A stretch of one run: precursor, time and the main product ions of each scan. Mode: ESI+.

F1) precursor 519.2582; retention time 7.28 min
519.2570;1.000,
184.8641;0.100,
186.9701;0.076,
104.9557;0.056,
444.3725;0.030,
123.0847;0.030,
517.4592;0.022,
517.3698;0.020,
445.3718;0.016,
254.9633;0.015,
196.9702;0.015,
252.8593;0.015,
128.9232;0.014,
162.9703;0.014,
228.9616;0.014,
437.1871;0.013

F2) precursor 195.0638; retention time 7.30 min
138.0349;1.000,
195.0641;0.313,
110.0369;0.206,
123.0100;0.108,
83.0220;0.063,
139.0379;0.055,
109.0048;0.041,
82.0098;0.021

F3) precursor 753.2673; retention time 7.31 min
750.0144;1.000,
749.7643;0.933,
753.2710;0.907,
738.7553;0.778,
685.4364;0.618,
709.9849;0.597,
738.5067;0.589,
739.0096;0.575,
750.2679;0.539,
709.7346;0.491,
709.4836;0.439,
710.2330;0.399,
519.2571;0.398,
750.5154;0.380,
739.2580;0.371,
749.5070;0.352,
734.9996;0.342,
735.2535;0.337,
587.5508;0.308,
735.7587;0.244,
739.5028;0.236,
710.4894;0.235

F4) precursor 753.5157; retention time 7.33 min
750.0133;1.000,
753.5172;0.929,
738.7554;0.815,
750.2665;0.764,
739.0095;0.664,
738.5095;0.620,
685.4326;0.619,
709.9844;0.604,
709.7333;0.585,
709.4875;0.557,
749.7657;0.426,
519.2595;0.373,
710.4869;0.367,
686.4426;0.327,
739.2582;0.305,
710.2331;0.296,
750.5125;0.293,
735.5016;0.267,
735.2635;0.242,
587.5449;0.218,
724.2481;0.200,
736.0132;0.166

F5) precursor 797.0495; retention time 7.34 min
797.0497;1.000,
793.7880;0.968,
793.5486;0.895,
794.0422;0.672,
782.7897;0.637,
794.2960;0.636,
793.3015;0.534,
782.5412;0.497,
753.2659;0.393,
782.0396;0.385,
782.2916;0.332,
783.0453;0.270,
753.5186;0.265,
724.2500;0.237,
794.5467;0.234,
750.0164;0.209,
739.2672;0.204,
738.5005;0.175,
738.7612;0.169,
754.0122;0.169,
739.0137;0.165,
186.9706;0.164

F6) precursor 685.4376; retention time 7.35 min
685.4371;1.000,
519.2563;0.047,
520.2614;0.013,
186.9705;0.013,
184.8649;0.013,
104.9559;0.010,
266.8730;0.009,
268.9809;0.009,
224.8609;0.005,
254.9600;0.005,
347.7805;0.005,
172.9504;0.005,
185.8680;0.005

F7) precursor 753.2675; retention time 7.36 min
749.7665;1.000,
750.0131;0.990,
739.0107;0.880,
738.7573;0.865,
753.2687;0.828,
750.2701;0.782,
709.9860;0.594,
709.7332;0.574,
685.4357;0.501,
749.5087;0.470,
735.5051;0.464,
750.5149;0.404,
709.4852;0.386,
739.2594;0.380,
738.5077;0.367,
710.2338;0.323,
735.2541;0.322,
735.7499;0.315,
710.4893;0.282,
519.2615;0.249,
587.5522;0.237,
735.0052;0.209

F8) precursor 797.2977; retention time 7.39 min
797.3014;1.000,
794.0457;0.821,
793.5447;0.720,
793.7903;0.667,
782.5380;0.597,
794.2927;0.542,
782.2895;0.478,
753.2679;0.440,
782.0389;0.430,
739.0068;0.401,
753.5178;0.381,
750.0181;0.378,
782.7835;0.370,
738.7576;0.354,
753.0230;0.264,
783.0392;0.243,
760.5161;0.236,
738.5005;0.211,
739.5104;0.185,
749.7629;0.173,
749.5262;0.167,
764.7809;0.160

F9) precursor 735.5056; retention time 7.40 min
735.5045;1.000,
724.2496;0.274,
723.9940;0.242,
724.4944;0.209,
587.5451;0.180,
724.7416;0.152,
612.4153;0.134,
228.9635;0.132,
184.8657;0.129,
733.3043;0.128,
732.1051;0.127,
698.9957;0.117,
496.3224;0.116,
438.7855;0.113,
467.7996;0.113,
435.2737;0.109,
467.3021;0.107,
268.9848;0.105,
732.7019;0.101,
519.2606;0.099,
186.9721;0.090,
104.9569;0.089

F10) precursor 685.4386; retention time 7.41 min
685.4377;1.000,
519.2607;0.055,
520.2600;0.021,
186.9706;0.020,
184.8633;0.016,
104.9566;0.009,
268.9840;0.007

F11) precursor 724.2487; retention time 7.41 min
685.4370;1.000,
724.2474;0.848,
686.4438;0.397,
709.9894;0.099,
709.7391;0.086,
687.4459;0.083,
709.4878;0.073,
710.2377;0.044,
228.9636;0.033,
525.3436;0.031,
721.4854;0.027,
438.2809;0.025,
415.9293;0.025,
254.9658;0.023,
711.8916;0.022,
720.7439;0.021,
186.9696;0.020,
612.4191;0.020,
184.8629;0.019,
380.2351;0.019,
587.5469;0.019,
670.4481;0.019

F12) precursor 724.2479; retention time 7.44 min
685.4385;1.000,
724.2477;0.871,
686.4411;0.372,
687.4406;0.080,
709.7345;0.076,
709.9896;0.063,
709.4802;0.061,
710.2409;0.038,
554.3765;0.024,
380.2371;0.023,
703.4399;0.022,
710.4892;0.022,
721.4757;0.022,
641.4305;0.019,
688.4518;0.019,
409.2565;0.018,
587.5536;0.017,
496.3221;0.017,
583.8979;0.017,
679.4626;0.016,
228.9638;0.015,
720.7407;0.015

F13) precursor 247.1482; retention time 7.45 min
124.0543;1.000,
148.0574;0.171,
107.0227;0.144,
165.0844;0.124,
184.8646;0.112,
125.0565;0.051,
83.0197;0.040,
162.9697;0.039,
166.9820;0.039

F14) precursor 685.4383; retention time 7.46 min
685.4379;1.000,
519.2571;0.055,
186.9700;0.015,
520.2614;0.012,
184.8655;0.011,
104.9569;0.009,
254.9682;0.007,
683.4280;0.006,
268.9790;0.006,
176.0408;0.006,
228.9642;0.006,
209.9218;0.005

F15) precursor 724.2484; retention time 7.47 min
685.4373;1.000,
724.2478;0.947,
686.4393;0.382,
709.7362;0.085,
709.9885;0.074,
687.4424;0.054,
709.4839;0.054,
710.2346;0.049,
186.9710;0.032,
721.0047;0.029,
380.2355;0.026,
612.4152;0.026,
228.9621;0.023,
447.2799;0.022,
612.9131;0.021,
711.6941;0.019,
670.4673;0.018,
587.5427;0.016,
583.4003;0.016,
496.3224;0.015,
720.7565;0.015,
496.8295;0.015

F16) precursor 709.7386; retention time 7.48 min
709.7370;1.000,
607.3931;0.169,
551.3222;0.136,
663.4506;0.121,
495.2623;0.081,
496.3211;0.064,
608.3989;0.054,
552.3291;0.052,
664.4575;0.044,
467.3059;0.043,
268.9823;0.038,
493.3145;0.036,
235.9656;0.034,
313.1850;0.034,
699.9741;0.033,
228.9646;0.033,
438.2882;0.033,
699.4783;0.032,
254.9712;0.031,
665.4545;0.030,
186.9732;0.030,
679.4559;0.030

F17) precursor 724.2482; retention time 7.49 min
685.4365;1.000,
724.2474;0.775,
686.4411;0.331,
687.4454;0.087,
709.4860;0.063,
709.7385;0.050,
710.2381;0.045,
709.9883;0.042,
554.3740;0.021,
710.4921;0.021,
467.3001;0.021,
721.4971;0.019,
438.2801;0.018,
409.2610;0.017,
641.4423;0.017,
415.9290;0.016,
467.8042;0.016,
184.8669;0.014,
641.9354;0.014,
351.2177;0.014,
447.2892;0.014,
268.9791;0.013

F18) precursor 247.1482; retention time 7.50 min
124.0542;1.000,
148.0583;0.327,
107.0249;0.115,
165.0856;0.104,
184.8651;0.080,
125.0567;0.062,
83.0201;0.054,
166.9802;0.053

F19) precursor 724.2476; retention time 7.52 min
685.4358;1.000,
724.2464;0.874,
686.4385;0.442,
709.7354;0.112,
687.4431;0.083,
709.4856;0.063,
709.9851;0.058,
710.2325;0.029,
710.4905;0.029,
228.9612;0.028,
467.3037;0.026,
583.3877;0.022,
438.2772;0.019,
186.9728;0.018,
473.9748;0.018,
720.7360;0.018,
721.5806;0.017,
699.9816;0.016,
467.7987;0.016,
186.0965;0.016,
525.3388;0.016,
512.6707;0.015

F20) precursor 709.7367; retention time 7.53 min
709.7323;1.000,
607.3882;0.204,
551.3246;0.182,
663.4564;0.182,
608.3920;0.112,
664.4587;0.096,
186.9692;0.085,
552.3338;0.073,
228.9637;0.068,
495.2601;0.065,
268.9837;0.059,
409.7607;0.053,
641.4249;0.041,
707.5105;0.040,
214.9459;0.039,
641.9283;0.038,
612.4141;0.037,
172.9511;0.035,
706.4668;0.034,
351.7109;0.034,
670.4496;0.033,
254.9638;0.031

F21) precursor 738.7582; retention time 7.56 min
738.7564;1.000,
735.5052;0.281,
724.2460;0.222,
735.2532;0.197,
724.4972;0.186,
735.7552;0.185,
723.9984;0.132,
724.7465;0.132,
736.0036;0.097,
735.0027;0.081,
724.9975;0.067,
736.2632;0.055,
587.5447;0.039,
736.5096;0.038,
723.4948;0.034,
725.2536;0.030,
641.4335;0.028,
723.3006;0.027,
670.4563;0.024,
735.1072;0.024,
104.9545;0.023,
519.2603;0.022

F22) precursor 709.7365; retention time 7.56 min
709.7356;1.000,
607.3891;0.168,
663.4543;0.135,
551.3242;0.103,
495.2633;0.066,
228.9653;0.054,
608.3987;0.054,
554.3604;0.051,
552.3289;0.042,
641.4337;0.038,
706.8761;0.036,
664.4565;0.036,
409.7768;0.034,
172.9545;0.033,
186.9720;0.032,
496.2721;0.031,
254.9632;0.030,
707.4753;0.030,
284.7961;0.029,
706.6747;0.029,
380.7397;0.028,
117.0567;0.028

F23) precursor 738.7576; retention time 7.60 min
738.7579;1.000,
735.5051;0.279,
735.2551;0.226,
724.2481;0.200,
724.4968;0.157,
735.7537;0.152,
723.9952;0.135,
724.7491;0.082,
736.0078;0.077,
734.9977;0.048,
725.0029;0.046,
736.4963;0.033,
587.5480;0.030,
467.3072;0.026,
519.2499;0.026,
409.2558;0.024,
380.7386;0.022,
438.2762;0.021,
736.2726;0.019,
723.5081;0.019,
723.2957;0.018,
709.7282;0.018

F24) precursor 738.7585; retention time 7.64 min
738.7589;1.000,
735.2541;0.246,
735.5053;0.228,
724.2460;0.226,
724.5004;0.198,
735.7582;0.166,
723.9960;0.157,
724.7483;0.104,
735.0020;0.095,
736.0020;0.089,
612.4072;0.037,
736.2943;0.033,
724.9940;0.032,
736.2529;0.031,
380.2352;0.027,
519.2503;0.026,
438.2815;0.024,
435.2827;0.021,
228.9628;0.020,
709.7340;0.020,
473.9780;0.019,
710.2339;0.019

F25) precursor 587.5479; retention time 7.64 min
587.5466;1.000,
519.2601;0.151,
104.9558;0.042,
520.2631;0.041,
184.8649;0.028,
175.0084;0.023,
172.9542;0.019,
176.0428;0.018,
266.8713;0.017,
186.9698;0.012,
521.2624;0.012,
268.9810;0.012,
107.9295;0.011,
254.9625;0.011,
176.9863;0.010,
182.8685;0.009,
226.8610;0.009,
248.9918;0.009,
585.4337;0.009

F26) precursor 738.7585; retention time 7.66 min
738.7570;1.000,
735.2540;0.257,
724.2478;0.231,
735.5026;0.228,
724.4951;0.199,
735.7581;0.172,
723.9985;0.112,
724.7480;0.105,
736.0040;0.073,
724.9984;0.058,
735.0060;0.057,
736.2667;0.054,
736.0978;0.035,
268.9817;0.034,
415.9342;0.029,
467.3048;0.027,
380.2338;0.026,
496.8253;0.026,
735.1063;0.026,
736.5233;0.025,
519.2511;0.025,
474.3122;0.023

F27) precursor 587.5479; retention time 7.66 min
587.5480;1.000,
519.2567;0.119,
104.9561;0.060,
184.8656;0.050,
186.9703;0.046,
520.2597;0.042,
176.0377;0.019,
585.5334;0.018,
254.9618;0.016,
156.9628;0.013,
172.9564;0.010,
355.9167;0.010,
87.9369;0.009

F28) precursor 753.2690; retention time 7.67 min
753.2701;1.000,
749.7662;0.843,
738.7595;0.752,
750.0157;0.711,
739.0057;0.644,
750.2652;0.583,
738.5060;0.524,
685.4363;0.416,
750.5128;0.347,
739.2623;0.311,
735.5039;0.295,
709.9878;0.227,
709.7363;0.227,
709.4823;0.210,
735.2526;0.197,
749.5123;0.195,
686.4370;0.168,
739.5098;0.159,
735.0043;0.139,
710.2389;0.133,
750.7647;0.129,
735.7524;0.124

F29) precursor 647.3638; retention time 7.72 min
647.3643;1.000,
186.9716;0.028,
268.9821;0.024,
184.8629;0.020,
228.9617;0.017,
608.4178;0.016,
104.9557;0.014,
176.0394;0.014,
266.8760;0.009,
348.8804;0.009

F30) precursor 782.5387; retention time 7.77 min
782.5387;1.000,
738.7573;0.612,
739.0093;0.456,
739.2540;0.374,
738.5073;0.360,
739.5145;0.155,
724.2427;0.141,
724.5024;0.115,
764.5248;0.112,
723.9998;0.093,
735.5048;0.093,
724.7453;0.083,
739.7590;0.081,
761.0151;0.081,
780.3266;0.073,
764.0239;0.068,
779.5336;0.060,
779.2805;0.057,
254.9677;0.057,
767.5238;0.052,
735.0081;0.051,
735.2588;0.050

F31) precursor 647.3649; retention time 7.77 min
647.3638;1.000,
608.4175;0.101,
184.8652;0.040,
186.9713;0.036,
104.9576;0.025,
645.5547;0.023,
609.4193;0.023,
266.8769;0.020,
268.9799;0.017,
254.9651;0.014,
172.9497;0.012,
240.9447;0.012,
176.9868;0.011,
214.9444;0.011,
176.0388;0.011

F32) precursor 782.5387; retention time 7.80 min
782.5374;1.000,
739.0071;0.475,
738.7560;0.438,
738.5053;0.338,
739.2585;0.225,
739.5070;0.117,
739.7590;0.102,
735.5032;0.100,
724.4935;0.096,
724.2404;0.096,
764.5253;0.089,
723.9955;0.088,
764.2764;0.080,
779.0367;0.079,
186.9704;0.074,
724.7473;0.073,
736.0084;0.063,
750.0159;0.063,
779.5198;0.057,
779.2889;0.052,
778.9336;0.047,
228.9646;0.045

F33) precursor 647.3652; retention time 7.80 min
647.3620;1.000,
608.4182;0.503,
609.4219;0.191,
184.8653;0.162,
254.9646;0.124,
186.9710;0.110,
104.9568;0.102,
166.9793;0.086,
268.9767;0.073,
176.0388;0.064,
156.9630;0.060,
266.8728;0.055,
586.5383;0.052,
645.5557;0.050,
228.9593;0.046,
610.4087;0.045,
585.5253;0.040

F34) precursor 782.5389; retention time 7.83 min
782.5396;1.000,
739.0103;0.578,
738.7603;0.487,
738.5026;0.301,
739.2601;0.162,
739.5054;0.141,
724.2479;0.097,
779.0361;0.093,
724.4971;0.079,
723.9991;0.075,
764.2864;0.074,
739.7599;0.065,
473.9724;0.057,
779.2805;0.056,
767.5307;0.056,
764.5244;0.055,
750.0085;0.054,
735.2568;0.053,
767.7770;0.052,
725.0035;0.052,
735.5060;0.051,
435.2789;0.048

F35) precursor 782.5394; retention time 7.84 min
782.5399;1.000,
739.0095;0.473,
738.7552;0.460,
738.5059;0.323,
739.2583;0.298,
739.5071;0.169,
724.2460;0.148,
724.4991;0.132,
735.2533;0.088,
764.5239;0.086,
724.7479;0.076,
764.2736;0.069,
767.7854;0.060,
778.7896;0.055,
779.0276;0.052,
750.0156;0.051,
779.2785;0.051,
760.7683;0.050,
723.9879;0.049,
725.0015;0.048,
735.5103;0.047,
768.0360;0.046

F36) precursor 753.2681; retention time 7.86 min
753.2699;1.000,
749.7629;0.875,
750.0131;0.868,
738.7571;0.774,
750.2632;0.662,
739.0123;0.644,
738.5055;0.602,
685.4373;0.486,
739.2595;0.397,
750.5144;0.353,
735.0042;0.290,
735.2537;0.246,
735.5035;0.245,
749.5162;0.242,
686.4410;0.230,
709.4926;0.162,
709.7441;0.151,
750.7611;0.137,
724.2505;0.130,
709.9841;0.128,
735.7614;0.125,
709.3777;0.123

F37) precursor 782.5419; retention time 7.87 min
782.5406;1.000,
739.0071;0.488,
738.7554;0.467,
739.2584;0.299,
738.5056;0.239,
724.4919;0.162,
724.2412;0.117,
739.5052;0.097,
723.9966;0.084,
739.7542;0.077,
725.0017;0.070,
779.5297;0.069,
764.0261;0.064,
780.3193;0.062,
779.1336;0.062,
724.7559;0.061,
764.2765;0.061,
779.2830;0.060,
764.5328;0.059,
735.5031;0.058,
735.2636;0.053,
749.7687;0.053

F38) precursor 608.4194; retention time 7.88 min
608.4206;1.000,
186.9720;0.066,
104.9558;0.053,
228.9627;0.041,
176.0386;0.030,
176.9901;0.025,
184.8652;0.020,
64.9328;0.019,
565.5639;0.017,
214.9423;0.017,
172.9538;0.016

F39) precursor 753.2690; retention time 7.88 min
753.2684;1.000,
749.7654;0.832,
750.0148;0.812,
738.7574;0.619,
739.0081;0.559,
750.2665;0.505,
738.5036;0.432,
739.2636;0.380,
685.4352;0.346,
735.5049;0.310,
735.2523;0.308,
750.5168;0.282,
686.4450;0.203,
750.7723;0.196,
519.2578;0.167,
709.9869;0.155,
739.5134;0.155,
735.0003;0.150,
749.5118;0.129,
735.7563;0.122,
709.3776;0.116,
709.4882;0.116

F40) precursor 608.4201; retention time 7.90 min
608.4191;1.000,
104.9569;0.134,
186.9708;0.073,
228.9621;0.053,
184.8634;0.040,
176.0417;0.029,
254.9614;0.023,
172.9555;0.022,
166.9792;0.021,
268.9820;0.020,
237.0920;0.018,
329.2212;0.018,
531.4865;0.018,
282.2664;0.017,
296.9709;0.017

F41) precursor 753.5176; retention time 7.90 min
753.5153;1.000,
738.7554;0.792,
739.0070;0.742,
750.0117;0.732,
685.4381;0.524,
738.5045;0.475,
750.2671;0.430,
739.2596;0.402,
749.7615;0.371,
750.5214;0.349,
735.5051;0.286,
686.4369;0.272,
735.2537;0.261,
709.7368;0.255,
709.9877;0.209,
739.5034;0.208,
750.7668;0.205,
735.7621;0.187,
735.0001;0.179,
724.5013;0.148,
519.2563;0.133,
186.9705;0.125

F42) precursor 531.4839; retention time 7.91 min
531.4830;1.000,
104.9558;0.132,
186.9703;0.075,
184.8656;0.055,
458.3966;0.050,
64.9341;0.034,
268.9821;0.034,
123.0830;0.029

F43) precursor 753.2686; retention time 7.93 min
753.2678;1.000,
738.7586;0.761,
750.0132;0.715,
749.7652;0.647,
685.4353;0.537,
739.0115;0.482,
738.5063;0.473,
750.2643;0.383,
739.2567;0.358,
750.5169;0.285,
735.2505;0.254,
686.4391;0.231,
709.7321;0.177,
519.2572;0.147,
739.5126;0.140,
735.5040;0.136,
735.0082;0.129,
749.5122;0.121,
709.3805;0.120,
735.7537;0.117,
750.7593;0.107,
709.4825;0.095

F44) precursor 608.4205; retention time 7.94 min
608.4197;1.000,
104.9557;0.270,
186.9684;0.123,
228.9652;0.091,
184.8629;0.077,
176.0425;0.070,
132.9551;0.061,
214.9467;0.055,
172.9532;0.053,
254.9674;0.048,
605.5382;0.048,
64.9334;0.041,
235.9672;0.040,
282.2570;0.037

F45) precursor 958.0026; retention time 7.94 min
958.0047;1.000,
938.6567;0.120,
938.9942;0.112,
939.3289;0.089,
525.3441;0.086,
898.1155;0.073,
186.9715;0.071,
938.3302;0.060,
117.0579;0.056,
612.4211;0.055,
525.8524;0.049,
749.7733;0.046,
670.9709;0.044,
271.9534;0.043,
807.0455;0.043,
913.1000;0.043,
268.9840;0.043,
409.2612;0.043,
438.2797;0.042,
157.0973;0.041,
551.0295;0.037,
939.6777;0.037

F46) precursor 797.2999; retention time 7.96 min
797.3005;1.000,
782.5427;0.622,
793.7933;0.556,
793.5445;0.535,
753.2687;0.470,
782.2926;0.418,
753.5179;0.414,
794.0416;0.365,
782.0416;0.336,
782.7897;0.324,
783.0422;0.283,
738.7540;0.282,
724.2520;0.269,
753.0210;0.267,
753.7657;0.222,
794.5379;0.214,
794.2969;0.213,
739.0151;0.184,
738.5073;0.178,
760.5275;0.153,
750.2629;0.145,
739.2569;0.132

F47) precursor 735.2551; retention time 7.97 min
735.2547;1.000,
723.9952;0.245,
724.2477;0.208,
438.2812;0.175,
254.9649;0.174,
186.9722;0.143,
583.3912;0.143,
268.9824;0.127,
641.4244;0.121,
641.9327;0.121,
733.4921;0.108,
724.4946;0.104,
415.9306;0.102,
554.3712;0.097,
699.4762;0.096,
186.0997;0.096,
525.3494;0.095,
670.4561;0.085,
612.9194;0.084,
728.4982;0.081,
731.7568;0.080,
438.7786;0.078

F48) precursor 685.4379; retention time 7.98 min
685.4367;1.000,
519.2560;0.025,
186.9710;0.009,
268.9813;0.007,
520.2605;0.006,
104.9562;0.006,
172.9520;0.005,
228.9638;0.005

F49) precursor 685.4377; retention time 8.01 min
685.4373;1.000,
519.2560;0.026,
186.9713;0.013,
104.9566;0.010,
268.9800;0.006,
176.0395;0.006

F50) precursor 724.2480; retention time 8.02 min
685.4379;1.000,
724.2473;0.696,
686.4392;0.386,
687.4423;0.077,
709.4810;0.029,
709.9858;0.025,
709.7398;0.023,
186.9718;0.017,
612.4130;0.015,
641.9302;0.015,
409.2615;0.014,
670.4555;0.013,
496.3224;0.013,
583.3842;0.013,
699.4727;0.013,
525.3494;0.013,
380.2307;0.012,
710.2340;0.011,
438.2842;0.011,
525.8521;0.010,
721.3876;0.010

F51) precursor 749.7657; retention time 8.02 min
749.7639;1.000,
685.4341;0.672,
746.2581;0.564,
738.5020;0.324,
735.2593;0.295,
746.5115;0.273,
686.4352;0.267,
709.9861;0.237,
739.0052;0.235,
735.5093;0.233,
709.3788;0.178,
738.7591;0.167,
268.9818;0.147,
746.7627;0.145,
519.2604;0.138,
186.9733;0.125,
736.2673;0.115,
735.7459;0.113,
228.9665;0.111,
435.2823;0.110,
735.0079;0.108,
88.0722;0.103

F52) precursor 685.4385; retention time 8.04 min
685.4378;1.000,
519.2587;0.026,
186.9706;0.015,
520.2614;0.010,
268.9836;0.006,
176.0389;0.006

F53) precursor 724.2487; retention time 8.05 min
685.4378;1.000,
724.2469;0.742,
686.4419;0.375,
687.4425;0.074,
709.9872;0.028,
709.7397;0.026,
268.9803;0.018,
228.9625;0.017,
186.9707;0.017,
438.2824;0.016,
409.2606;0.015,
670.4554;0.014,
186.0990;0.013,
583.3934;0.012,
554.3732;0.011,
254.9661;0.011,
467.3074;0.011,
397.2635;0.010

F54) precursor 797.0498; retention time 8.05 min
797.0508;1.000,
782.5376;0.532,
793.7958;0.508,
753.2659;0.484,
782.7916;0.463,
794.0441;0.462,
793.5456;0.420,
782.2943;0.379,
753.5236;0.366,
739.0085;0.344,
794.3029;0.280,
738.7574;0.267,
782.0381;0.253,
754.0206;0.240,
738.5056;0.220,
750.0120;0.215,
753.7740;0.203,
793.2917;0.191,
794.5357;0.185,
783.2912;0.180,
753.0145;0.178,
783.0366;0.163

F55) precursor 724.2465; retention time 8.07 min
685.4374;1.000,
724.2465;0.701,
686.4398;0.377,
687.4413;0.070,
525.3481;0.021,
409.2641;0.017,
583.3872;0.017,
709.7334;0.016,
709.4808;0.016,
438.7766;0.015,
474.3082;0.015,
228.9652;0.014,
415.9264;0.014,
438.2782;0.013,
396.9141;0.013,
703.4521;0.012,
709.9965;0.011,
612.4042;0.011,
380.2312;0.010,
435.2789;0.010,
496.8283;0.010

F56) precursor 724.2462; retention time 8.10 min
685.4359;1.000,
724.2460;0.710,
686.4393;0.382,
687.4422;0.080,
409.2562;0.029,
709.9860;0.024,
186.9692;0.023,
438.2793;0.019,
583.3834;0.017,
612.9075;0.015,
496.3231;0.015,
670.4568;0.015,
351.2106;0.015,
709.7333;0.014,
703.4393;0.013,
709.4860;0.013,
641.9274;0.013,
721.3900;0.012,
447.2882;0.012,
525.3487;0.012,
467.8021;0.011,
380.2352;0.011

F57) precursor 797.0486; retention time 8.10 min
797.0480;1.000,
782.5414;0.419,
793.5436;0.384,
793.7898;0.382,
782.2927;0.349,
794.0397;0.313,
783.0376;0.301,
753.2684;0.294,
793.2961;0.280,
782.7957;0.261,
739.0067;0.256,
782.0364;0.222,
753.0136;0.219,
753.5231;0.187,
753.7635;0.185,
738.7577;0.180,
739.2577;0.134,
749.7645;0.133,
738.5027;0.129,
794.3030;0.127,
750.0110;0.116,
794.5508;0.113

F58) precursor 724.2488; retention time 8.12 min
685.4380;1.000,
724.2477;0.763,
686.4402;0.412,
687.4454;0.084,
709.7346;0.024,
703.4573;0.016,
438.2838;0.016,
641.4377;0.015,
612.4107;0.015,
554.3652;0.015,
496.3234;0.014,
670.4533;0.012,
721.5834;0.012,
525.3507;0.012,
467.2999;0.011,
409.7637;0.011,
380.2391;0.010,
254.9645;0.010,
447.2937;0.010,
670.9625;0.010,
493.3148;0.010

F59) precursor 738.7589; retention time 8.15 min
738.7572;1.000,
724.2498;0.218,
735.5026;0.197,
735.2550;0.184,
724.4998;0.137,
735.7582;0.102,
724.7494;0.096,
723.9974;0.095,
736.0119;0.051,
735.0026;0.040,
725.0012;0.035,
554.3690;0.030,
736.2631;0.029,
525.3503;0.027,
228.9638;0.027,
496.3237;0.021,
525.8480;0.021,
186.9702;0.020,
699.4775;0.020,
409.7547;0.019,
736.5040;0.018,
467.3043;0.018

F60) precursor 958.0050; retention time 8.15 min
958.0024;1.000,
670.4594;0.100,
268.9823;0.094,
525.8584;0.077,
612.4076;0.074,
583.9042;0.071,
938.6526;0.064,
898.1240;0.058,
898.3727;0.058,
254.9652;0.057,
641.4343;0.054,
554.3815;0.054,
380.2390;0.052,
699.4817;0.052,
939.0012;0.051,
853.5789;0.049,
699.9775;0.049,
583.3925;0.047,
496.3337;0.046,
912.9078;0.045

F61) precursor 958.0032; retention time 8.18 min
958.0072;1.000,
496.3343;0.073,
583.3899;0.066,
467.3087;0.063,
409.2672;0.059,
685.4326;0.055,
786.5324;0.054,
186.1016;0.052,
268.9795;0.050,
438.2870;0.050,
409.7561;0.049,
883.8619;0.048,
467.8128;0.047,
554.8655;0.046,
739.0010;0.043,
612.9131;0.042,
613.4078;0.041,
248.1430;0.040,
938.6462;0.040,
856.5821;0.039,
172.9540;0.038,
583.9006;0.038

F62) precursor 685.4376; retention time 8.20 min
685.4372;1.000,
519.2578;0.006

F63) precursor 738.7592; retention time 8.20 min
738.7573;1.000,
724.2454;0.191,
735.2554;0.190,
735.5044;0.156,
724.4973;0.123,
735.7543;0.116,
723.9977;0.107,
724.7501;0.075,
735.0016;0.045,
725.0034;0.041,
736.0103;0.041,
736.2608;0.029,
496.3245;0.022,
409.2608;0.022,
641.9294;0.021,
438.2810;0.019,
736.5044;0.019,
409.7625;0.017,
736.0902;0.017,
583.3831;0.017,
380.2389;0.017,
512.6628;0.016

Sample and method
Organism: Paenibacillus
MS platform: impact HD
Preparation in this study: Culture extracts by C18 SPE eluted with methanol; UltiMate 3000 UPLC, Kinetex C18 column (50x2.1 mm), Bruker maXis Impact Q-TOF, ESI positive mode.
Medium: Nutrient Broth
Treatment: coffee extract
Material: bacterial culture extract
Time: 96 h
Project: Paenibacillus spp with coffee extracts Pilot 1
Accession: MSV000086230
